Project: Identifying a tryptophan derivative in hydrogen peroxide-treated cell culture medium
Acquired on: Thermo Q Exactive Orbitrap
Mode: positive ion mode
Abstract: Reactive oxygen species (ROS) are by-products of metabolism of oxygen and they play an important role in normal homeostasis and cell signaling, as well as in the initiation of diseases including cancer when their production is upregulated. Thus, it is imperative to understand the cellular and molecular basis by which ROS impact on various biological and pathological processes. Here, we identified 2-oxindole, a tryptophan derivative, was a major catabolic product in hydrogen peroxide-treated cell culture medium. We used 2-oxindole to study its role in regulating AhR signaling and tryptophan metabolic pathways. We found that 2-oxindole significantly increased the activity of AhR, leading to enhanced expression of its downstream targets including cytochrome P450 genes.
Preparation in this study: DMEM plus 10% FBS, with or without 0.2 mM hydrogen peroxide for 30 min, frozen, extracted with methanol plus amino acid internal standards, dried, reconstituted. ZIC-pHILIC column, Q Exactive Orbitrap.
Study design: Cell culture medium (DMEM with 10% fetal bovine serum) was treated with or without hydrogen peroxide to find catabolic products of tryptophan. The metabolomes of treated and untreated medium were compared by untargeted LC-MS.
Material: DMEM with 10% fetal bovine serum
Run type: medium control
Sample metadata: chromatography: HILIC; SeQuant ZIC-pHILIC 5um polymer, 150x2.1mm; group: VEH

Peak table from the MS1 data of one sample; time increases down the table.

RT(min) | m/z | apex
24.62 | 820.8183 | 7.7e4
24.62 | 461.6166 | 5.9e4
24.62 | 279.2485 | 5.3e4
24.62 | 226.1909 | 5.3e4
24.62 | 848.7191 | 5.2e4
24.62 | 212.9913 | 5.1e4
24.62 | 548.6302 | 4.1e4
24.62 | 486.6675 | 3.0e4
24.66 | 528.8546 | 3.4e5
24.66 | 539.8457 | 3.3e5
24.66 | 979.7645 | 3.2e5
24.66 | 804.7557 | 2.9e5
24.66 | 675.3384 | 2.8e5
24.66 | 664.3475 | 2.7e5
24.66 | 656.7999 | 2.6e5
24.66 | 999.7735 | 2.3e5
24.66 | 686.3296 | 2.2e5
24.66 | 791.7913 | 2.1e5
24.66 | 698.7661 | 2.1e5
24.66 | 622.3564 | 2.0e5
24.66 | 667.7908 | 2.0e5
24.66 | 393.8627 | 1.7e5
24.66 | 413.8589 | 1.6e5
24.66 | 613.3382 | 1.4e5
24.66 | 398.8838 | 1.3e5
24.66 | 360.8768 | 1.2e5
24.66 | 886.7634 | 1.2e5
24.66 | 837.7280 | 1.2e5
24.66 | 572.8049 | 1.0e5
24.66 | 678.7837 | 9.9e4
24.66 | 709.7822 | 9.6e4
24.66 | 678.7686 | 9.2e4
24.66 | 185.1142 | 8.4e4
24.66 | 226.1940 | 8.0e4
24.66 | 353.4277 | 7.7e4
24.66 | 846.7453 | 7.4e4
24.66 | 689.7736 | 7.4e4
24.66 | 835.7548 | 7.3e4
24.66 | 571.3468 | 6.9e4
24.66 | 275.1568 | 6.0e4
24.66 | 527.1000 | 5.9e4
24.66 | 212.8784 | 5.8e4
24.66 | 529.3561 | 5.8e4
24.66 | 815.7454 | 5.8e4
24.66 | 624.3295 | 4.9e4
24.66 | 81.3415 | 4.4e4
24.66 | 101.6471 | 4.2e4
24.69 | 537.8725 | 3.3e5
24.69 | 665.8184 | 3.3e5
24.69 | 541.8181 | 3.2e5
24.69 | 634.8178 | 3.1e5
24.69 | 623.8275 | 3.0e5
24.69 | 517.8638 | 2.9e5
24.69 | 748.3294 | 2.8e5
24.69 | 612.8678 | 2.6e5
24.69 | 885.2939 | 2.6e5
24.69 | 499.8265 | 2.4e5
24.69 | 948.7641 | 2.4e5
24.69 | 844.7736 | 2.3e5
24.69 | 550.8679 | 2.2e5
24.69 | 833.7824 | 2.2e5
24.69 | 728.3205 | 2.1e5
24.69 | 927.2848 | 2.0e5
24.69 | 917.7647 | 1.9e5
24.69 | 475.8722 | 1.9e5
24.69 | 969.2750 | 1.9e5
24.69 | 959.7548 | 1.8e5
24.69 | 742.7554 | 1.8e5
24.69 | 687.8007 | 1.7e5
24.69 | 359.2391 | 1.7e5
24.69 | 102.9745 | 1.7e5
24.69 | 296.8240 | 1.6e5
24.69 | 625.7870 | 1.4e5
24.69 | 916.2935 | 1.4e5
24.69 | 802.7828 | 1.3e5
24.69 | 644.8396 | 1.2e5
24.69 | 950.7383 | 1.2e5
24.69 | 549.3652 | 1.1e5
24.69 | 625.8009 | 1.1e5
24.69 | 186.9560 | 1.1e5
24.69 | 823.2935 | 9.4e4
24.69 | 142.9665 | 8.1e4
24.69 | 976.6650 | 8.1e4
24.69 | 628.3214 | 7.4e4
24.69 | 870.7019 | 6.6e4
24.69 | 128.5516 | 6.5e4
24.69 | 253.9615 | 6.0e4
24.69 | 403.0269 | 5.1e4
24.69 | 464.6997 | 4.8e4
24.69 | 211.9511 | 4.8e4
24.69 | 125.0823 | 4.6e4
24.69 | 78.2672 | 4.5e4
24.69 | 465.0618 | 4.4e4
24.69 | 549.0948 | 3.4e4
24.69 | 252.8545 | 3.3e4
24.69 | 210.9419 | 3.2e4
24.72 | 790.3208 | 2.5e5
24.72 | 550.8364 | 2.1e5
24.72 | 190.9532 | 2.0e5
24.72 | 832.3109 | 1.8e5
24.72 | 168.8256 | 1.7e5
24.72 | 234.7202 | 1.7e5
24.72 | 318.7953 | 1.4e5
24.72 | 360.9214 | 1.4e5
24.72 | 958.2840 | 1.3e5
24.72 | 128.7762 | 1.3e5
24.72 | 426.8673 | 1.2e5
24.72 | 865.2839 | 1.1e5
24.72 | 740.7824 | 1.1e5
24.72 | 538.3748 | 9.6e4
24.72 | 855.7644 | 9.4e4
24.72 | 949.2660 | 7.7e4
24.72 | 519.8239 | 7.5e4
24.72 | 526.6623 | 6.5e4
24.72 | 929.2576 | 4.3e4
24.72 | 100.5295 | 4.2e4
24.72 | 750.3005 | 3.8e4
24.72 | 78.0319 | 3.8e4
24.76 | 342.8848 | 2.5e5
24.76 | 675.8390 | 1.9e5
24.76 | 886.7964 | 1.1e5
24.76 | 477.8450 | 9.9e4
24.76 | 380.7635 | 9.3e4
24.76 | 866.7549 | 8.9e4
24.76 | 897.7556 | 8.6e4
24.76 | 666.3197 | 8.4e4
24.76 | 251.9433 | 7.5e4
24.76 | 554.8130 | 7.4e4
24.76 | 793.7652 | 6.9e4
24.76 | 254.9317 | 6.7e4
24.76 | 133.8420 | 5.7e4
24.76 | 380.7384 | 5.7e4
24.76 | 279.2506 | 5.1e4
24.76 | 904.8007 | 5.0e4
24.76 | 292.1405 | 3.2e4
24.79 | 497.8541 | 2.0e5
24.79 | 591.3566 | 1.6e5
24.79 | 444.8721 | 1.3e5
24.79 | 455.8629 | 1.2e5
24.79 | 275.9386 | 1.0e5
24.79 | 970.7770 | 6.5e4
24.79 | 248.9303 | 5.9e4
24.79 | 510.8498 | 5.2e4
24.82 | 212.0320 | 3.1e5
24.82 | 580.8663 | 7.8e4
24.82 | 128.5484 | 7.3e4
24.82 | 129.3599 | 7.0e4
24.82 | 904.7837 | 6.2e4
24.82 | 546.7924 | 4.0e4
24.82 | 440.8282 | 3.7e4
24.82 | 319.8944 | 3.0e4
24.82 | 253.9229 | 2.6e4
24.85 | 358.8788 | 8.8e4
24.85 | 286.9270 | 7.1e4
24.85 | 353.4304 | 4.1e4
24.87 | 374.8564 | 8.8e4
24.87 | 360.8898 | 4.7e4
24.87 | 279.2550 | 4.4e4
24.87 | 461.6266 | 4.0e4
24.89 | 168.9066 | 2.6e5
24.89 | 234.8533 | 2.5e5
24.89 | 274.8285 | 1.1e5
24.89 | 166.9744 | 1.1e5
24.89 | 312.9065 | 8.2e4
24.89 | 318.7984 | 6.1e4
24.89 | 235.0795 | 5.8e4
24.89 | 252.0244 | 5.6e4
24.89 | 242.9133 | 4.1e4
24.89 | 380.7671 | 3.2e4
24.89 | 294.9048 | 2.8e4
24.89 | 186.9114 | 2.7e4
24.91 | 292.9071 | 1.9e5
24.91 | 296.8265 | 6.8e4
24.91 | 464.8433 | 5.7e4
24.91 | 398.8712 | 5.7e4
24.91 | 378.8779 | 5.2e4
24.91 | 356.8960 | 4.2e4
24.91 | 418.8462 | 4.0e4
24.91 | 334.8640 | 3.6e4
24.93 | 268.8923 | 2.1e5
24.93 | 308.8846 | 1.0e5
24.93 | 250.9322 | 4.7e4
24.93 | 290.8831 | 3.6e4
24.93 | 122.9699 | 3.5e4
24.95 | 202.9208 | 3.2e5
24.95 | 310.8760 | 4.4e4
24.95 | 103.9556 | 3.7e4
24.95 | 124.0410 | 3.4e4
24.95 | 125.0710 | 3.2e4
24.95 | 405.1982 | 2.8e4
24.95 | 904.7732 | 2.6e4
24.97 | 256.0580 | 1.5e5
24.97 | 226.9357 | 1.4e5
24.97 | 484.8942 | 1.2e5
24.97 | 252.9149 | 8.3e4
24.97 | 139.0499 | 7.0e4
24.97 | 204.9123 | 6.6e4
24.97 | 124.0871 | 3.7e4
24.97 | 184.9608 | 3.6e4
24.97 | 128.5486 | 3.1e4
24.97 | 204.2258 | 2.5e4
24.99 | 601.2857 | 3.3e4
24.99 | 144.9499 | 2.6e4
25.01 | 203.9549 | 9.0e4
25.01 | 164.9201 | 8.6e4
25.01 | 292.0740 | 5.2e4
25.01 | 270.8839 | 4.9e4
25.01 | 236.0720 | 3.6e4
25.01 | 185.1267 | 3.3e4
25.03 | 186.9435 | 2.5e5
25.03 | 180.9634 | 1.2e5
25.03 | 206.9425 | 8.1e4
25.03 | 136.9495 | 8.0e4
25.03 | 175.1185 | 7.1e4
25.03 | 263.1453 | 3.9e4
25.03 | 142.9477 | 3.5e4
25.03 | 122.0965 | 3.3e4
25.03 | 164.9294 | 3.1e4
25.03 | 145.0134 | 2.5e4
25.05 | 140.9712 | 2.2e5
25.05 | 162.9287 | 1.9e5
25.05 | 112.9800 | 7.6e4
25.07 | 194.1534 | 2.6e4
25.10 | 120.9724 | 1.8e5
25.10 | 142.9384 | 5.1e4
25.10 | 228.9505 | 3.2e4
25.12 | 137.9836 | 1.6e5
25.12 | 122.0064 | 1.5e5
25.12 | 212.1499 | 3.4e4
25.20 | 96.9577 | 8.9e4
25.20 | 212.1501 | 4.6e4
25.23 | 145.9852 | 6.6e4
25.25 | 139.0500 | 6.1e4
25.25 | 406.1881 | 4.5e4
25.32 | 143.0483 | 2.9e4
25.34 | 124.0412 | 8.5e4
25.34 | 116.0021 | 4.7e4
25.34 | 212.0393 | 4.4e4
25.37 | 120.0238 | 9.8e4
25.37 | 84.9118 | 8.2e4
25.37 | 290.8833 | 6.4e4
25.37 | 312.8911 | 5.0e4
25.37 | 334.8728 | 4.4e4
25.37 | 198.0003 | 4.2e4
25.37 | 162.9841 | 3.7e4
25.37 | 356.8547 | 3.1e4
25.37 | 86.9092 | 3.0e4
25.37 | 396.8734 | 2.8e4
25.37 | 142.0516 | 2.8e4
25.39 | 141.0507 | 3.3e5
25.39 | 184.9196 | 2.0e5
25.39 | 250.8909 | 1.6e5
25.39 | 284.8665 | 3.6e4
25.39 | 242.9098 | 2.6e4
25.39 | 228.1951 | 2.6e4
25.41 | 146.9253 | 7.2e4
25.41 | 218.8949 | 5.5e4
25.41 | 350.8470 | 2.6e4
25.44 | 202.9175 | 5.0e4
25.44 | 306.8572 | 4.4e4
25.44 | 180.8940 | 2.5e4
25.46 | 266.8647 | 1.3e5
25.46 | 328.8650 | 3.6e4
25.46 | 300.8405 | 2.7e4
25.48 | 200.8933 | 2.3e5
25.48 | 322.8310 | 3.9e4
25.48 | 428.8213 | 2.6e4
25.51 | 282.8386 | 1.5e5
25.51 | 344.8388 | 4.8e4
25.51 | 284.8366 | 2.7e4
25.53 | 382.7945 | 3.4e4
25.53 | 338.8049 | 3.4e4
25.53 | 444.7948 | 3.0e4
25.53 | 606.7516 | 2.9e4
25.53 | 156.9451 | 2.5e4
25.56 | 212.0380 | 4.5e4
25.56 | 122.9456 | 4.5e4
25.61 | 80.9543 | 9.1e4
25.63 | 252.0482 | 8.6e4
25.63 | 124.0413 | 4.9e4
25.63 | 660.6814 | 3.8e4
25.65 | 176.8317 | 1.9e5
25.65 | 176.9165 | 1.5e5
25.65 | 218.8651 | 9.2e4
25.65 | 153.9574 | 7.7e4
25.65 | 354.7786 | 6.8e4
25.65 | 160.9371 | 5.0e4
25.65 | 96.9341 | 2.9e4
25.68 | 94.9461 | 1.0e5
25.72 | 198.9221 | 1.4e5
25.72 | 234.8650 | 1.3e5
25.72 | 460.7688 | 8.6e4
25.72 | 112.9315 | 7.4e4
25.72 | 322.8568 | 7.3e4
25.72 | 140.9173 | 7.3e4
25.72 | 254.8640 | 6.4e4
25.72 | 332.7878 | 6.0e4
25.72 | 198.8979 | 3.7e4
25.72 | 196.8745 | 3.5e4
25.72 | 462.7668 | 3.2e4
25.72 | 578.6972 | 3.0e4
25.72 | 776.6106 | 2.9e4
25.72 | 624.7237 | 2.8e4
25.72 | 400.7666 | 2.6e4
25.72 | 436.7243 | 2.6e4
25.75 | 180.8710 | 2.9e5
25.75 | 243.9798 | 2.8e5
25.75 | 260.8567 | 2.5e5
25.75 | 438.7869 | 2.3e5
25.75 | 476.7429 | 2.0e5
25.75 | 360.8126 | 1.8e5
25.75 | 250.8424 | 1.5e5
25.75 | 79.9902 | 1.3e5
25.75 | 638.6994 | 1.3e5
25.75 | 414.7422 | 1.3e5
25.75 | 538.7432 | 1.2e5
25.75 | 370.7525 | 1.2e5
25.75 | 172.9191 | 1.1e5
25.75 | 152.9198 | 1.1e5
25.75 | 238.8747 | 1.1e5
25.75 | 300.8105 | 1.1e5
25.75 | 98.9262 | 7.3e4
25.75 | 622.7257 | 6.5e4
25.75 | 398.7684 | 6.3e4
25.75 | 576.6991 | 6.0e4
25.75 | 522.7693 | 5.2e4
25.75 | 540.7411 | 5.1e4
25.75 | 178.9156 | 4.9e4
25.75 | 372.7508 | 4.8e4
25.75 | 416.7403 | 4.8e4
25.75 | 676.6549 | 4.7e4
25.75 | 262.8547 | 4.4e4
25.75 | 738.6551 | 4.3e4
25.75 | 422.8129 | 4.2e4
25.75 | 678.6531 | 3.7e4
25.75 | 452.6980 | 3.5e4
25.75 | 740.6531 | 3.5e4
25.75 | 318.7825 | 3.4e4
25.75 | 252.8405 | 3.2e4
25.75 | 838.6114 | 2.9e4
25.75 | 336.8096 | 2.9e4
25.75 | 280.8267 | 2.8e4
25.75 | 240.8728 | 2.7e4
25.75 | 421.1722 | 2.5e4
25.77 | 194.8764 | 2.5e5
25.77 | 234.8390 | 2.2e5
25.77 | 288.0058 | 8.6e4
25.77 | 212.8414 | 5.7e4
25.77 | 160.8636 | 5.4e4
25.77 | 178.8293 | 5.4e4
25.77 | 362.8106 | 4.7e4
25.77 | 560.7253 | 3.6e4
25.77 | 235.9026 | 2.8e4
25.77 | 316.8097 | 2.7e4
25.77 | 380.7829 | 2.6e4
25.77 | 840.6091 | 2.6e4
25.79 | 94.9131 | 2.6e5
25.79 | 176.8325 | 2.3e5
25.79 | 96.9107 | 4.1e4
25.79 | 236.8371 | 2.6e4
25.81 | 176.9175 | 2.3e5
25.81 | 94.9464 | 2.1e5
25.81 | 94.8795 | 6.3e4
25.81 | 176.7465 | 5.5e4
25.81 | 94.9800 | 4.1e4
25.81 | 245.9782 | 3.4e4
25.81 | 177.0023 | 3.4e4
25.83 | 178.9172 | 3.9e4
25.83 | 178.8304 | 3.9e4
25.83 | 174.8862 | 3.5e4
25.83 | 514.6988 | 3.4e4
25.83 | 290.8311 | 2.6e4
25.83 | 280.8433 | 2.5e4
25.87 | 94.9469 | 2.0e5
25.89 | 137.9801 | 8.4e4
25.89 | 96.9457 | 3.2e4
25.89 | 154.9176 | 2.9e4
25.98 | 176.8335 | 4.5e4
26.00 | 212.1508 | 4.2e4
26.14 | 316.8145 | 2.9e4
26.16 | 234.8688 | 6.4e4
26.19 | 218.8913 | 6.1e4
26.21 | 266.8648 | 6.6e4
26.21 | 196.8678 | 3.2e4
26.23 | 178.9027 | 6.1e4
26.23 | 252.0487 | 5.0e4
26.23 | 300.8407 | 3.1e4
26.28 | 146.9254 | 3.3e4
26.30 | 209.0682 | 5.1e4
26.30 | 250.8909 | 3.2e4
26.33 | 218.8950 | 7.3e4
26.33 | 184.9196 | 5.9e4
26.33 | 202.9175 | 5.9e4
26.35 | 180.8941 | 3.3e4
26.35 | 284.8666 | 2.6e4
26.40 | 212.0396 | 5.1e4
26.54 | 212.0380 | 5.7e4
26.61 | 168.9457 | 5.0e4
26.61 | 359.2392 | 2.9e4
26.65 | 234.9171 | 3.1e4
